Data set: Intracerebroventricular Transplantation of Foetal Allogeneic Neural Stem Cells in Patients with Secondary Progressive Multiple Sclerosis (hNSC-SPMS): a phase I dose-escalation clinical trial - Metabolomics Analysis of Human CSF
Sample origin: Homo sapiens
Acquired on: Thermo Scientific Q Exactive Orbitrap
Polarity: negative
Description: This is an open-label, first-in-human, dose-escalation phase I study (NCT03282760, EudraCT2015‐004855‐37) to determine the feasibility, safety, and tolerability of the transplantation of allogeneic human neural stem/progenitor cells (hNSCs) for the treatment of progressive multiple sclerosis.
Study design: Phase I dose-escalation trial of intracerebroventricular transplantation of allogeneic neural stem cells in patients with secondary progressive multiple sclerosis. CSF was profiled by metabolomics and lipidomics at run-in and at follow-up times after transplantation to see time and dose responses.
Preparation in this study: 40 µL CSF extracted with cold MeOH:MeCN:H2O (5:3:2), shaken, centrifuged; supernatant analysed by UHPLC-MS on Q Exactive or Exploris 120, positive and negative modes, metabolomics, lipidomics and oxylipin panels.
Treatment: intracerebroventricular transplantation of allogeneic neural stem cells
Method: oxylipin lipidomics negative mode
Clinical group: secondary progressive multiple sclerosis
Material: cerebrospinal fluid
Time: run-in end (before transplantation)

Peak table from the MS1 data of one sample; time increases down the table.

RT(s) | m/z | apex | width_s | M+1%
269 | 488.1077 | 9.8e4 | 3 | -
269 | 244.9970 | 7.8e4 | 3 | -
269 | 146.9819 | 6.7e4 | 22 | -
269 | 558.9894 | 5.3e4 | 3 | -
269 | 432.0333 | 4.3e4 | 3 | -
269 | 183.0109 | 4.1e4 | 3 | -
269 | 388.2832 | 1.7e5 | 2 | -
269 | 433.0127 | 1.0e5 | 4 | -
269 | 164.8205 | 7.4e4 | 2 | -
269 | 525.0562 | 4.4e4 | 4 | -
269 | 353.2008 | 2.0e5 | 3 | 19
269 | 524.0623 | 8.2e4 | 2 | -
269 | 313.1748 | 7.2e4 | 8 | -
269 | 569.0666 | 6.6e4 | 3 | -
269 | 431.1237 | 5.6e4 | 6 | -
269 | 143.0451 | 5.3e4 | 20 | -
269 | 447.1440 | 3.6e4 | 5 | -
270 | 523.0615 | 1.3e5 | 3 | -
270 | 380.1590 | 4.6e4 | 7 | -
270 | 151.0502 | 3.9e4 | 19 | -
270 | 277.1842 | 3.4e4 | 3 | -
270 | 181.0974 | 3.1e4 | 19 | -
270 | 257.2121 | 2.9e4 | 3 | -
270 | 222.6800 | 2.2e4 | 10 | -
270 | 360.9725 | 2.0e4 | 2 | -
270 | 451.0228 | 8.2e4 | 2 | -
270 | 199.1333 | 5.3e4 | 19 | -
270 | 416.3372 | 5.1e4 | 1 | -
270 | 313.2384 | 4.3e4 | 4 | -
270 | 216.1237 | 3.5e4 | 18 | -
270 | 453.0211 | 2.7e4 | 1 | -
270 | 447.0641 | 2.5e5 | 7 | 42
270 | 407.2566 | 1.1e5 | 3 | -
270 | 409.2724 | 8.8e4 | 2 | -
270 | 729.4796 | 4.7e4 | 2 | -
270 | 433.0299 | 2.1e4 | 8 | -
270 | 494.0706 | 1.9e4 | 3 | -
271 | 411.0194 | 4.3e4 | 4 | -
271 | 479.0178 | 3.8e4 | 2 | -
271 | 595.1215 | 3.0e4 | 16 | -
271 | 127.0864 | 2.8e4 | 19 | -
271 | 138.0549 | 2.8e4 | 19 | -
271 | 485.2781 | 2.6e4 | 3 | -
271 | 169.0972 | 2.5e4 | 19 | -
271 | 464.2370 | 2.4e4 | 18 | -
271 | 132.0555 | 1.9e4 | 11 | -
271 | 397.2261 | 9.7e4 | 3 | -
271 | 423.0441 | 4.5e4 | 2 | -
271 | 463.0781 | 4.3e4 | 3 | -
271 | 411.1578 | 4.0e4 | 19 | -
271 | 124.0504 | 2.0e4 | 3 | -
271 | 411.0936 | 2.0e4 | 4 | -
271 | 421.2267 | 1.4e5 | 3 | 25
271 | 414.3223 | 5.7e4 | 2 | -
271 | 441.2522 | 4.3e4 | 3 | -
271 | 159.9779 | 3.7e4 | 22 | -
271 | 313.0431 | 3.6e4 | 8 | -
271 | 303.9888 | 2.7e4 | 18 | -
271 | 410.0215 | 2.2e4 | 2 | -
272 | 379.1559 | 2.4e5 | 8 | -
272 | 271.2280 | 7.4e4 | 3 | -
272 | 159.8929 | 3.9e4 | 19 | -
272 | 289.9369 | 3.2e4 | 19 | -
272 | 187.1332 | 2.3e4 | 18 | -
272 | 202.9390 | 2.1e4 | 18 | -
272 | 256.2362 | 2.1e4 | 18 | -
272 | 134.0460 | 2.0e4 | 18 | -
272 | 573.0903 | 2.0e4 | 2 | -
272 | 285.2071 | 2.0e4 | 13 | -
272 | 345.1320 | 5.2e4 | 3 | -
272 | 327.0941 | 3.3e4 | 3 | -
273 | 499.0719 | 2.6e4 | 3 | -
273 | 284.9917 | 2.2e4 | 4 | -
273 | 385.2598 | 2.0e4 | 3 | -
273 | 148.0506 | 1.9e4 | 18 | -
273 | 341.2697 | 5.5e4 | 3 | 17
273 | 525.0404 | 3.8e4 | 2 | 39
273 | 789.4227 | 2.7e4 | 3 | -
273 | 107.0237 | 2.1e4 | 19 | -
274 | 358.9934 | 5.2e4 | 5 | -
274 | 291.2002 | 4.1e4 | 7 | -
274 | 249.9780 | 2.8e4 | 18 | -
274 | 485.0202 | 2.6e4 | 2 | -
274 | 405.0351 | 2.7e4 | 4 | -
275 | 407.2570 | 1.4e5 | 2 | 28
275 | 179.0556 | 2.4e4 | 4 | -
275 | 153.1023 | 2.3e4 | 18 | -
275 | 439.1528 | 2.3e4 | 17 | -
275 | 409.2727 | 9.5e4 | 3 | 24
275 | 116.9196 | 3.3e4 | 23 | -
275 | 114.9327 | 2.6e4 | 19 | -
275 | 524.0622 | 2.5e4 | 4 | -
275 | 134.8935 | 1.9e4 | 19 | -
275 | 115.9194 | 2.3e5 | 18 | -
275 | 297.2435 | 1.2e5 | 13 | 23
275 | 241.1807 | 3.6e4 | 20 | -
275 | 161.8931 | 2.5e4 | 19 | -
275 | 125.0708 | 2.4e4 | 19 | -
276 | 305.1759 | 2.1e5 | 8 | 19
276 | 583.4331 | 3.1e4 | 3 | 43
276 | 164.8946 | 2.5e4 | 18 | -
276 | 204.9399 | 2.3e4 | 18 | -
276 | 307.0473 | 4.6e4 | 6 | -
276 | 503.2862 | 3.2e4 | 2 | -
276 | 158.8922 | 2.8e4 | 18 | -
276 | 577.0858 | 2.6e4 | 2 | -
276 | 291.0160 | 2.6e4 | 5 | -
276 | 373.1630 | 2.3e4 | 7 | -
277 | 295.2280 | 2.6e4 | 5 | -
277 | 192.9281 | 2.4e4 | 18 | -
277 | 571.1114 | 2.3e4 | 18 | -
277 | 407.1453 | 1.2e5 | 3 | 26
277 | 300.0428 | 9.6e4 | 3 | -
277 | 316.0570 | 7.5e4 | 3 | -
277 | 588.3310 | 5.9e4 | 2 | 26
277 | 317.0542 | 5.2e4 | 3 | -
277 | 301.0406 | 3.8e4 | 3 | -
277 | 424.0743 | 3.6e4 | 3 | -
277 | 365.0344 | 3.5e4 | 2 | -
277 | 243.1964 | 1.0e5 | 3 | 13
277 | 425.0710 | 4.9e4 | 6 | 36
277 | 524.2781 | 3.6e4 | 2 | -
277 | 434.0118 | 2.6e4 | 7 | -
277 | 477.1289 | 2.1e4 | 17 | -
277 | 199.1697 | 2.1e4 | 6 | -
278 | 479.0174 | 4.6e4 | 2 | 39
278 | 233.0280 | 3.1e4 | 4 | -
278 | 645.0659 | 2.5e5 | 2 | 50
278 | 667.0482 | 1.3e5 | 3 | 56
278 | 418.9583 | 1.2e5 | 3 | 31
278 | 759.0435 | 7.4e4 | 2 | 69
278 | 159.0085 | 2.2e4 | 3 | -
278 | 689.0925 | 7.9e4 | 2 | 44
278 | 205.1592 | 6.1e4 | 2 | -
278 | 576.9975 | 4.9e4 | 2 | 37
278 | 581.0494 | 3.9e4 | 3 | 50
278 | 713.0536 | 3.8e4 | 2 | 45
278 | 662.0557 | 3.4e4 | 2 | 46
278 | 683.0925 | 3.3e4 | 2 | 41
278 | 569.0676 | 2.1e4 | 3 | -
278 | 173.0297 | 2.0e4 | 18 | -
279 | 160.8917 | 4.1e4 | 19 | -
279 | 301.0232 | 8.0e4 | 6 | -
279 | 162.8925 | 6.1e4 | 20 | -
279 | 149.0709 | 3.4e4 | 19 | -
279 | 223.3754 | 3.3e4 | 3 | -
280 | 323.1899 | 8.2e4 | 3 | -
280 | 564.3308 | 5.9e4 | 2 | 45
280 | 499.0720 | 3.8e4 | 4 | -
280 | 227.2012 | 2.3e4 | 10 | -
280 | 501.0694 | 2.3e4 | 5 | -
280 | 239.4451 | 1.9e4 | 4 | -
280 | 367.0138 | 1.9e4 | 5 | -
280 | 241.0388 | 2.4e5 | 3 | -
280 | 335.1899 | 1.7e5 | 2 | 17
280 | 573.0907 | 1.7e5 | 2 | 47
280 | 537.1142 | 6.3e4 | 2 | 45
280 | 403.0922 | 4.4e4 | 2 | -
280 | 317.0369 | 4.4e4 | 4 | -
280 | 379.1889 | 4.2e4 | 2 | -
280 | 449.0978 | 2.3e4 | 2 | -
280 | 600.1089 | 1.9e4 | 2 | -
280 | 627.1465 | 4.5e4 | 2 | -
280 | 242.0376 | 3.4e4 | 3 | -
280 | 399.2750 | 3.2e4 | 2 | -
280 | 243.0356 | 2.3e4 | 2 | -
280 | 629.1448 | 2.1e4 | 2 | -
281 | 527.0206 | 4.1e4 | 3 | 48
281 | 507.0492 | 2.3e4 | 3 | -
281 | 436.9706 | 1.9e4 | 2 | -
281 | 255.1964 | 4.0e4 | 19 | -
282 | 495.0490 | 2.7e5 | 2 | 40
282 | 299.2591 | 1.7e5 | 12 | 22
282 | 449.0434 | 8.9e4 | 4 | 29
282 | 485.0200 | 4.5e4 | 2 | 44
282 | 259.1188 | 3.6e4 | 2 | -
283 | 389.0412 | 4.3e4 | 6 | 37
283 | 493.0696 | 1.5e5 | 3 | 44
283 | 483.0407 | 3.0e4 | 2 | -
283 | 485.0380 | 2.2e4 | 2 | -
284 | 393.1719 | 1.8e5 | 9 | -
284 | 383.1430 | 3.9e4 | 7 | -
284 | 398.3274 | 3.2e4 | 3 | -
284 | 327.2542 | 2.3e4 | 5 | -
284 | 499.0721 | 5.2e4 | 3 | 29
284 | 509.1003 | 3.4e4 | 2 | 43
284 | 461.1586 | 3.0e4 | 5 | -
284 | 653.3018 | 2.7e4 | 3 | 42
285 | 367.2160 | 3.6e4 | 3 | -
285 | 361.1667 | 3.3e4 | 3 | -
285 | 291.2002 | 4.1e4 | 2 | -
285 | 333.1378 | 2.1e4 | 4 | -
285 | 451.0226 | 2.4e4 | 2 | -
286 | 559.0388 | 3.0e4 | 3 | 47
286 | 271.2280 | 1.1e5 | 3 | 15
286 | 635.4257 | 4.9e4 | 3 | 37
286 | 649.0892 | 3.9e4 | 2 | 62
286 | 331.2126 | 3.4e4 | 2 | -
286 | 270.2156 | 2.4e4 | 6 | -
286 | 585.4490 | 2.2e4 | 4 | -
